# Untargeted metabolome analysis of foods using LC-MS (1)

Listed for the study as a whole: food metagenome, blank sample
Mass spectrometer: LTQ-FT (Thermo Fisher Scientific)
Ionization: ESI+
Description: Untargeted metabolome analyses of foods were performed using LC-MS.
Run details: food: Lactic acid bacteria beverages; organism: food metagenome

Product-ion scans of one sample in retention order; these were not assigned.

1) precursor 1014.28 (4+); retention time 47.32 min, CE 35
    794.325: 37
    803.618: 58
    898.400: 139
    945.979: 92
    946.602: 44
    955.183: 135
    1189.117: 46
    1238.051: 568
    1270.468: 35
    1295.720: 75
    1296.770: 55
    1585.892: 42
    1606.018: 95
    1835.650: 56
    1867.529: 32
    1928.180: 32
    1937.634: 40
    1946.063: 39
    1953.297: 39
    1954.454: 65
    1964.776: 300
    1965.936: 52
    1968.350: 999
    1974.517: 37
    1980.525: 41
    1986.445: 72
    1988.973: 934
    1995.012: 44

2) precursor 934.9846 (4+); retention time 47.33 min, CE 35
    341.256: 27
    909.583: 23
    1040.973: 20
    1084.786: 70
    1133.025: 29
    1133.711: 999
    1166.185: 36
    1986.296: 31

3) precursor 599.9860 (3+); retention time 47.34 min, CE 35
    265.454: 23
    363.219: 24
    411.951: 30
    491.343: 464
    528.393: 31
    537.325: 830
    538.245: 67
    583.353: 471
    586.823: 63
    590.495: 35
    608.639: 68
    612.561: 26
    619.447: 51
    626.342: 115
    645.420: 50
    654.504: 93
    682.108: 30
    707.508: 689
    708.593: 45
    725.517: 999
    732.402: 42
    767.451: 44
    807.889: 47
    809.598: 130
    816.934: 144
    908.504: 389
    976.521: 89
    1073.620: 159

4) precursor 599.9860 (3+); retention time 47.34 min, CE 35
    265.323: 35
    363.324: 58
    491.263: 327
    492.169: 49
    537.471: 999
    539.882: 29
    581.702: 27
    583.396: 344
    584.492: 52
    586.989: 34
    587.625: 27
    590.464: 29
    608.326: 40
    619.487: 76
    626.460: 164
    682.595: 43
    707.533: 511
    708.613: 132
    725.417: 831
    726.416: 188
    758.467: 38
    809.602: 98
    817.482: 122
    908.463: 246
    909.546: 76
    976.655: 105
    1073.627: 110
    1074.699: 47

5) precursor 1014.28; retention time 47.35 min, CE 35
    341.330: 110
    550.254: 110
    605.876: 107
    639.044: 103
    730.445: 111
    731.519: 312
    742.166: 107
    743.669: 168
    794.131: 131
    803.468: 453
    858.272: 176
    868.348: 313
    889.695: 238
    898.450: 363
    899.299: 216
    937.367: 164
    938.199: 104
    944.208: 278
    945.938: 193
    947.018: 336
    953.071: 96
    955.063: 999
    956.045: 228
    981.605: 95
    984.495: 93
    986.239: 105
    995.928: 111
    996.854: 145

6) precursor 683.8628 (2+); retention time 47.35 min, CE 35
    518.968: 25
    527.918: 79
    536.850: 251
    555.419: 113
    579.397: 86
    584.382: 84
    593.407: 999
    613.467: 29
    741.384: 24
    812.426: 70
    959.571: 74
    1054.731: 21
    1072.635: 225
    1185.762: 21

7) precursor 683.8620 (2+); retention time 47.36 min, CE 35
    480.407: 20
    527.926: 76
    536.843: 253
    555.392: 109
    579.422: 58
    584.495: 77
    593.404: 999
    741.453: 40
    812.507: 52
    959.564: 80
    1054.819: 24
    1072.637: 219

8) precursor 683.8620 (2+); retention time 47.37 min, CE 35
    295.155: 22
    527.841: 52
    528.467: 34
    537.079: 228
    555.441: 69
    556.097: 29
    579.619: 61
    584.575: 62
    593.542: 999
    741.483: 23
    812.534: 36
    959.575: 77
    960.596: 27
    1072.620: 161
    1073.626: 80

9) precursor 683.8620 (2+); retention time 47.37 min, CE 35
    295.206: 21
    528.153: 59
    537.013: 197
    555.439: 62
    556.248: 24
    579.356: 36
    579.968: 22
    584.971: 48
    593.653: 999
    613.483: 22
    741.447: 25
    812.559: 35
    959.550: 57
    960.543: 31
    1072.640: 129
    1073.639: 76

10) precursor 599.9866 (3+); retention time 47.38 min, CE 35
    265.140: 49
    363.231: 59
    411.720: 43
    491.380: 335
    528.511: 86
    537.438: 782
    538.870: 77
    581.582: 84
    583.345: 450
    587.236: 86
    590.645: 82
    608.375: 75
    619.472: 119
    626.345: 126
    654.558: 45
    707.515: 565
    708.661: 46
    725.468: 999
    726.677: 40
    732.439: 39
    767.550: 50
    808.346: 106
    809.674: 82
    908.524: 404
    976.471: 159
    1073.667: 169
    1727.981: 45
    1791.580: 58

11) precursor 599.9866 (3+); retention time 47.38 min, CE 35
    363.221: 44
    411.837: 71
    491.248: 409
    492.378: 46
    528.333: 37
    537.325: 774
    537.946: 239
    539.009: 40
    581.618: 68
    583.343: 450
    584.446: 67
    587.007: 54
    619.357: 79
    626.544: 146
    654.384: 78
    682.569: 53
    707.437: 591
    708.443: 134
    725.394: 999
    726.465: 192
    807.899: 90
    809.441: 184
    817.228: 171
    908.484: 317
    909.568: 68
    976.559: 76
    1073.536: 150
    1074.681: 47

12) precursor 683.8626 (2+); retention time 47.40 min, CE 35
    295.202: 25
    480.318: 37
    527.860: 77
    536.804: 253
    555.408: 99
    579.389: 74
    584.320: 62
    585.016: 26
    593.347: 999
    609.443: 21
    613.360: 33
    741.633: 21
    812.532: 50
    959.580: 103
    1072.673: 221
    1185.688: 26

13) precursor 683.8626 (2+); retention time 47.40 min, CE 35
    480.415: 24
    528.059: 72
    536.973: 272
    555.451: 71
    579.567: 68
    584.611: 67
    593.552: 999
    613.471: 23
    741.501: 29
    812.503: 37
    959.518: 85
    960.489: 24
    1072.635: 170
    1073.695: 84

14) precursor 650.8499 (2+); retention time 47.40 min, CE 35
    201.023: 20
    230.203: 85
    255.163: 20
    300.143: 91
    418.251: 40
    435.281: 89
    463.243: 343
    560.323: 55
    584.675: 27
    594.429: 793
    679.449: 20
    689.489: 44
    707.372: 999
    741.563: 41
    838.502: 998
    1001.591: 170
    1071.475: 708

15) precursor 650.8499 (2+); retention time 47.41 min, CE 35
    230.120: 111
    300.160: 71
    418.131: 42
    435.304: 62
    463.159: 368
    464.282: 28
    560.457: 35
    594.384: 808
    595.342: 112
    679.326: 23
    689.389: 55
    707.331: 999
    708.460: 202
    741.383: 53
    838.466: 898
    839.584: 261
    1001.476: 170
    1002.653: 49
    1071.521: 645
    1072.561: 164

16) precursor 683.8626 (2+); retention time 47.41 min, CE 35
    295.237: 31
    480.491: 21
    528.097: 96
    536.858: 226
    537.481: 140
    555.432: 103
    556.110: 35
    579.621: 102
    584.650: 69
    585.487: 20
    593.461: 999
    594.071: 601
    626.310: 23
    661.042: 25
    666.200: 22
    675.134: 23
    741.521: 31
    754.334: 21
    812.506: 45
    813.457: 25
    959.519: 79
    960.660: 36
    1054.745: 24
    1072.640: 202
    1073.631: 131
    1074.699: 25

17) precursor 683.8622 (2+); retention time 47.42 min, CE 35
    528.100: 84
    536.873: 203
    537.487: 61
    555.479: 82
    579.594: 74
    584.672: 96
    593.567: 999
    613.446: 24
    626.259: 24
    675.164: 20
    741.497: 24
    812.462: 43
    959.519: 67
    960.615: 29
    1054.760: 26
    1072.675: 183
    1073.605: 78

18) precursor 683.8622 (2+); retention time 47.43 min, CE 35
    295.286: 22
    528.134: 64
    536.989: 217
    537.918: 41
    555.393: 52
    556.245: 30
    579.414: 38
    580.155: 30
    584.404: 30
    585.085: 48
    593.591: 999
    594.477: 95
    674.976: 25
    812.428: 33
    959.569: 57
    960.663: 21
    1072.618: 127
    1073.613: 87
    1074.693: 23

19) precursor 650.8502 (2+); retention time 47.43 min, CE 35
    230.161: 86
    255.051: 20
    300.118: 70
    418.296: 37
    435.182: 91
    463.140: 347
    560.404: 40
    584.817: 39
    594.478: 696
    642.878: 22
    689.422: 41
    707.399: 999
    741.470: 41
    838.436: 924
    1001.045: 20
    1001.682: 115
    1071.519: 604

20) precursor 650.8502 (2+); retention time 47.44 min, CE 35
    230.148: 128
    255.161: 24
    300.122: 96
    418.159: 49
    435.205: 95
    445.258: 49
    463.157: 294
    464.297: 53
    560.261: 43
    594.385: 829
    595.377: 115
    689.407: 43
    707.365: 915
    708.384: 252
    741.526: 55
    804.548: 23
    838.479: 999
    839.475: 206
    1001.506: 152
    1002.570: 34
    1071.518: 681
    1072.576: 268

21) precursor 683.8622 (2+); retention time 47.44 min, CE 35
    295.108: 28
    528.174: 80
    529.050: 31
    537.219: 237
    537.874: 127
    555.681: 68
    556.532: 54
    579.744: 43
    580.410: 41
    585.108: 100
    586.013: 22
    593.827: 999
    594.503: 535
    675.548: 34
    755.330: 20
    812.613: 36
    813.492: 26
    959.493: 26
    960.557: 72
    961.588: 41
    1072.904: 88
    1073.693: 173
    1074.677: 98

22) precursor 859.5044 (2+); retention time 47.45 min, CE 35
    437.241: 92
    441.307: 102
    549.561: 79
    567.396: 112
    624.515: 96
    672.458: 108
    721.947: 83
    731.008: 917
    735.734: 183
    742.404: 146
    744.457: 377
    792.215: 357
    801.050: 798
    803.358: 79
    820.440: 72
    841.720: 106
    850.629: 999
    898.746: 280
    959.637: 100
    1034.753: 79
    1094.872: 243
    1151.746: 681
    1152.822: 84
    1260.696: 446
    1264.792: 189
    1277.762: 286
    1461.043: 220
    1470.834: 296

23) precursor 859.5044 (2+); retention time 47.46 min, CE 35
    441.376: 103
    550.395: 117
    567.379: 114
    616.161: 81
    672.393: 82
    731.183: 796
    735.866: 291
    742.469: 96
    744.770: 414
    792.044: 114
    792.725: 217
    801.235: 916
    850.785: 999
    898.636: 128
    976.668: 105
    1094.748: 242
    1095.845: 99
    1151.785: 512
    1152.860: 230
    1260.684: 345
    1261.872: 150
    1264.774: 99
    1277.719: 222
    1278.759: 122
    1461.017: 129
    1462.012: 98
    1470.908: 158
    1471.896: 151

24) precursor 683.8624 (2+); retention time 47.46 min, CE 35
    295.163: 20
    480.783: 20
    528.336: 69
    528.979: 22
    537.241: 241
    537.971: 97
    555.329: 27
    556.231: 82
    580.053: 102
    585.077: 98
    586.096: 24
    593.841: 999
    594.484: 519
    666.769: 29
    675.487: 23
    812.525: 35
    813.470: 32
    959.572: 30
    960.569: 66
    961.656: 44
    1072.640: 53
    1073.674: 178
    1074.586: 102
    1075.573: 23
    1186.722: 20

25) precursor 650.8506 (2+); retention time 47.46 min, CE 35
    213.029: 27
    230.039: 85
    255.131: 21
    300.045: 123
    418.369: 50
    435.208: 96
    463.240: 267
    594.415: 787
    689.288: 38
    707.364: 968
    741.553: 41
    838.554: 999
    1001.604: 199
    1071.510: 705

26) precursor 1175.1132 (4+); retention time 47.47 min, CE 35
    1246.568: 36
    1280.373: 83
    1318.091: 140
    1351.812: 293
    1360.746: 45
    1370.710: 29
    1376.688: 44
    1389.547: 60
    1404.117: 26
    1404.788: 90
    1412.702: 26
    1418.419: 64
    1447.573: 92
    1452.934: 54
    1453.548: 999
    1458.749: 23
    1459.468: 28
    1484.165: 27
    1486.011: 27
    1490.285: 115
    1965.396: 28
    1967.829: 26
    1971.779: 26
    1979.056: 38
    1980.091: 35
    1989.755: 45

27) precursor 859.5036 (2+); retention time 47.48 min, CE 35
    437.166: 92
    441.287: 122
    550.283: 90
    567.412: 94
    615.814: 71
    624.354: 89
    633.028: 87
    672.540: 164
    731.032: 884
    735.760: 235
    742.607: 83
    744.551: 429
    786.997: 70
    792.259: 312
    801.034: 999
    841.650: 87
    850.654: 930
    898.648: 178
    921.697: 69
    959.615: 87
    976.589: 100
    1094.685: 339
    1151.749: 679
    1260.710: 423
    1264.908: 202
    1277.801: 368
    1460.972: 204
    1470.854: 281

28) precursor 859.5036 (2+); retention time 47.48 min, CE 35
    437.267: 88
    550.375: 95
    567.390: 86
    722.128: 86
    731.214: 754
    735.565: 93
    736.217: 166
    742.413: 96
    744.748: 374
    787.323: 102
    792.264: 280
    793.011: 106
    801.242: 999
    850.799: 979
    898.599: 137
    976.678: 89
    1094.672: 220
    1095.832: 86
    1151.755: 490
    1152.833: 210
    1260.774: 343
    1261.729: 146
    1264.974: 105
    1277.773: 223
    1278.791: 126
    1460.868: 118
    1461.858: 96
    1470.837: 165

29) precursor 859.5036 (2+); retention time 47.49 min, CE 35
    441.344: 69
    550.108: 89
    567.469: 73
    672.731: 93
    731.250: 745
    732.238: 110
    736.160: 193
    742.323: 69
    744.491: 168
    745.168: 172
    792.605: 309
    801.278: 676
    802.123: 136
    850.827: 999
    851.657: 160
    898.722: 105
    1094.685: 165
    1095.695: 97
    1151.812: 390
    1152.778: 207
    1153.892: 67
    1260.711: 251
    1261.802: 148
    1264.895: 101
    1277.712: 157
    1278.877: 84
    1470.953: 102
    1471.892: 79

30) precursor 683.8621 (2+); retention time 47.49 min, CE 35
    295.139: 22
    480.940: 23
    528.529: 85
    537.230: 201
    537.984: 93
    555.402: 31
    556.219: 74
    579.758: 57
    580.424: 21
    585.260: 81
    593.875: 999
    594.528: 325
    675.529: 29
    812.477: 30
    813.463: 36
    959.764: 27
    960.604: 66
    961.640: 22
    1055.725: 25
    1072.658: 48
    1073.645: 172
    1074.645: 61

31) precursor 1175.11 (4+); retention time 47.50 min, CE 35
    1114.533: 34
    1246.589: 59
    1280.077: 79
    1317.845: 59
    1351.807: 131
    1370.560: 45
    1376.553: 61
    1389.344: 57
    1404.248: 70
    1418.066: 73
    1418.673: 42
    1441.426: 29
    1447.269: 82
    1453.427: 999
    1459.033: 50
    1485.932: 43
    1490.067: 118
    1873.117: 30
    1899.253: 53
    1921.273: 53
    1944.422: 166
    1969.314: 31
    1976.868: 55
    1986.068: 67
    1986.684: 186
    1987.563: 40
    1991.434: 326
    1998.032: 29

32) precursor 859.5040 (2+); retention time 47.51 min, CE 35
    437.138: 88
    441.298: 104
    567.568: 145
    607.368: 84
    616.026: 84
    624.511: 83
    672.464: 131
    679.386: 87
    722.093: 72
    731.030: 921
    735.690: 272
    742.394: 96
    744.518: 404
    792.112: 350
    801.059: 900
    841.715: 109
    850.624: 999
    898.725: 195
    959.763: 72
    976.634: 99
    1034.792: 78
    1094.805: 335
    1151.769: 694
    1260.677: 505
    1264.807: 163
    1277.719: 306
    1460.911: 235
    1470.838: 236

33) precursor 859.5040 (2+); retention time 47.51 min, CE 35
    441.268: 71
    616.125: 122
    624.341: 72
    672.685: 177
    731.217: 902
    735.982: 267
    744.700: 382
    792.096: 132
    792.783: 247
    801.208: 899
    850.810: 999
    898.612: 126
    959.684: 79
    976.724: 87
    1034.678: 87
    1094.749: 218
    1095.814: 86
    1151.738: 398
    1152.759: 220
    1260.759: 253
    1261.758: 124
    1264.912: 146
    1277.712: 193
    1278.840: 99
    1460.899: 134
    1461.893: 100
    1470.747: 115
    1471.865: 93

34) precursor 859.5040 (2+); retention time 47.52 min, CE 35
    437.254: 100
    441.443: 95
    550.399: 95
    567.433: 92
    672.757: 106
    731.286: 756
    732.149: 98
    735.867: 159
    736.583: 91
    742.437: 121
    744.776: 382
    792.405: 207
    793.103: 84
    801.021: 522
    801.704: 490
    850.836: 999
    851.773: 116
    898.700: 109
    1094.775: 234
    1095.791: 119
    1151.831: 399
    1152.813: 230
    1260.727: 288
    1261.785: 217
    1264.821: 106
    1277.828: 187
    1278.781: 96
    1470.873: 112

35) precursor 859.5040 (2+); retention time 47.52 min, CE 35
    607.271: 69
    633.548: 74
    731.421: 475
    732.179: 158
    736.498: 172
    744.914: 245
    745.688: 139
    792.900: 279
    801.508: 581
    802.250: 200
    842.420: 75
    851.263: 999
    852.297: 71
    899.731: 70
    1094.891: 86
    1095.812: 142
    1096.905: 65
    1152.030: 139
    1152.880: 232
    1153.823: 81
    1260.810: 82
    1261.779: 230
    1262.800: 66
    1265.841: 79
    1277.743: 65
    1278.785: 158
    1462.011: 94
    1471.901: 128

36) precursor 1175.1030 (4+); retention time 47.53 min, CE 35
    1113.612: 40
    1114.621: 33
    1229.441: 29
    1280.340: 95
    1318.057: 66
    1351.830: 190
    1376.844: 60
    1389.461: 52
    1404.538: 72
    1418.527: 96
    1443.952: 21
    1447.700: 96
    1453.536: 999
    1454.685: 27
    1458.690: 36
    1459.564: 26
    1485.995: 23
    1490.223: 164
    1962.252: 58
    1980.333: 47
    1999.648: 70

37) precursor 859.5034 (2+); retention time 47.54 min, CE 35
    441.353: 119
    549.839: 103
    672.732: 215
    731.200: 706
    731.999: 179
    735.886: 165
    736.659: 139
    744.703: 389
    745.654: 102
    792.370: 242
    793.124: 98
    801.248: 999
    802.189: 168
    850.581: 683
    851.241: 783
    898.621: 125
    976.669: 94
    1094.740: 183
    1095.755: 94
    1151.796: 418
    1152.813: 288
    1260.762: 300
    1261.731: 171
    1264.780: 124
    1277.730: 207
    1278.766: 148
    1470.779: 137
    1471.896: 109

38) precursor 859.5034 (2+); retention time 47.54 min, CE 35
    437.015: 88
    550.292: 61
    673.126: 103
    731.439: 498
    732.200: 213
    736.373: 160
    745.076: 360
    792.525: 84
    793.281: 207
    801.483: 574
    802.224: 304
    842.482: 62
    851.273: 999
    852.219: 63
    899.679: 62
    1094.791: 65
    1095.785: 135
    1151.881: 153
    1152.800: 276
    1153.726: 100
    1260.897: 138
    1261.831: 205
    1262.716: 98
    1265.935: 75
    1278.829: 142
    1461.953: 93
    1471.862: 139
    1472.929: 66

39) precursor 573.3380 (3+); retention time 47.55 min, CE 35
    441.342: 34
    496.565: 63
    525.026: 29
    528.232: 81
    528.850: 24
    534.338: 999
    535.636: 23
    630.754: 21
    639.528: 121
    730.846: 33
    735.684: 64
    744.499: 864
    745.687: 25
    792.236: 35
    800.976: 523
    801.671: 21

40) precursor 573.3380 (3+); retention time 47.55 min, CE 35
    441.288: 24
    496.636: 69
    528.506: 86
    534.461: 999
    535.747: 20
    561.492: 44
    639.425: 84
    640.130: 28
    735.814: 59
    744.643: 798
    745.974: 21
    792.221: 24
    801.137: 561

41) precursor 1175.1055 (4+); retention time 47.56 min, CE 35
    1113.392: 68
    1229.295: 25
    1280.148: 55
    1280.844: 47
    1317.917: 75
    1351.586: 147
    1360.889: 39
    1376.903: 70
    1389.300: 93
    1404.226: 100
    1418.444: 106
    1447.477: 102
    1452.803: 42
    1453.414: 999
    1458.962: 54
    1461.081: 40
    1485.738: 29
    1490.168: 155
    1789.369: 44
    1882.897: 23
    1893.625: 24
    1934.694: 85
    1951.682: 45
    1978.268: 76
    1982.888: 30
    1987.898: 38
    1990.542: 72
    1992.538: 22

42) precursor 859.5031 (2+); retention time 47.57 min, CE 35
    437.230: 63
    441.279: 66
    550.076: 51
    633.257: 55
    672.844: 69
    731.438: 420
    732.211: 149
    736.134: 104
    745.070: 287
    792.974: 244
    801.715: 733
    851.424: 999
    898.691: 58
    899.648: 70
    960.678: 53
    977.652: 62
    1094.829: 66
    1095.789: 108
    1151.753: 111
    1152.800: 280
    1153.841: 88
    1260.927: 100
    1261.758: 173
    1262.696: 63
    1265.869: 79
    1278.803: 136
    1461.909: 61
    1471.954: 101

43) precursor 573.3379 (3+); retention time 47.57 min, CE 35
    231.162: 24
    441.342: 26
    496.673: 94
    525.224: 26
    528.527: 67
    534.466: 999
    535.560: 32
    536.385: 32
    561.317: 25
    562.009: 22
    639.663: 127
    735.802: 53
    744.638: 832
    792.271: 29
    801.177: 567

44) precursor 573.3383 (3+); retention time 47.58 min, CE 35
    441.384: 24
    496.491: 83
    525.053: 38
    528.546: 44
    534.394: 999
    535.866: 24
    561.693: 23
    639.389: 123
    735.660: 46
    744.518: 873
    745.121: 45
    745.946: 26
    792.069: 29
    801.008: 532
    801.718: 23

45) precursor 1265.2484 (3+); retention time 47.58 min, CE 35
    1912.441: 24
    1924.106: 26
    1947.237: 24
    1961.761: 30
    1964.359: 49
    1987.327: 43
    1994.623: 999
    1995.515: 84
    1997.786: 47

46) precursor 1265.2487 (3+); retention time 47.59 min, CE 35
    1832.961: 88
    1860.673: 60
    1879.262: 85
    1884.880: 52
    1891.756: 304
    1905.585: 102
    1912.602: 94
    1922.145: 67
    1942.270: 603
    1946.028: 496
    1949.060: 999
    1960.835: 733
    1962.795: 401
    1963.788: 62
    1970.822: 75
    1976.402: 58
    1978.247: 259
    1980.548: 599
    1981.875: 540
    1983.053: 50
    1985.408: 51
    1986.890: 217
    1988.399: 552
    1990.645: 425
    1991.543: 83
    1993.730: 997
    1994.554: 55
    1999.194: 67

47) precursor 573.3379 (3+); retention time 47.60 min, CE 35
    441.341: 23
    459.089: 22
    496.626: 121
    525.051: 27
    528.372: 62
    534.321: 999
    534.928: 81
    536.672: 26
    561.373: 41
    639.470: 126
    735.713: 49
    744.555: 845
    792.294: 43
    800.998: 596

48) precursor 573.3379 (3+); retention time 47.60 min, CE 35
    231.146: 23
    441.371: 24
    489.102: 21
    496.795: 91
    525.292: 31
    528.467: 77
    534.444: 999
    535.542: 36
    561.522: 25
    639.484: 100
    735.687: 49
    744.661: 799
    792.343: 32
    801.182: 476

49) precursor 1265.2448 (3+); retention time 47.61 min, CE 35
    1043.516: 63
    1158.588: 162
    1318.624: 85
    1836.819: 111
    1841.081: 95
    1862.054: 56
    1872.434: 62
    1874.181: 208
    1886.264: 98
    1889.741: 174
    1899.399: 412
    1915.237: 60
    1926.735: 116
    1934.894: 115
    1938.462: 353
    1949.647: 192
    1951.208: 205
    1961.435: 216
    1966.209: 518
    1973.923: 148
    1985.238: 351
    1988.182: 60
    1989.060: 91
    1989.824: 115
    1990.845: 127
    1992.441: 83
    1994.283: 62
    1996.506: 999

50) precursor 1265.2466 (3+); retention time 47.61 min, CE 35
    1823.953: 725
    1826.667: 45
    1844.783: 118
    1862.473: 48
    1865.476: 59
    1875.773: 61
    1882.731: 100
    1916.864: 67
    1918.266: 83
    1919.009: 53
    1925.052: 574
    1930.087: 147
    1940.527: 57
    1954.758: 49
    1961.424: 50
    1963.933: 270
    1967.091: 259
    1971.913: 89
    1973.054: 55
    1975.571: 89
    1976.477: 215
    1981.875: 315
    1989.106: 49
    1991.364: 999
    1991.986: 48
    1993.724: 484
    1996.205: 78
    1999.476: 58

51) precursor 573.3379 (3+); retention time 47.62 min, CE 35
    231.141: 23
    496.755: 114
    525.161: 20
    528.591: 75
    534.499: 999
    535.705: 23
    536.539: 35
    561.741: 42
    639.605: 106
    735.542: 31
    736.172: 44
    744.485: 478
    745.089: 377
    792.391: 37
    801.225: 535
    802.215: 38
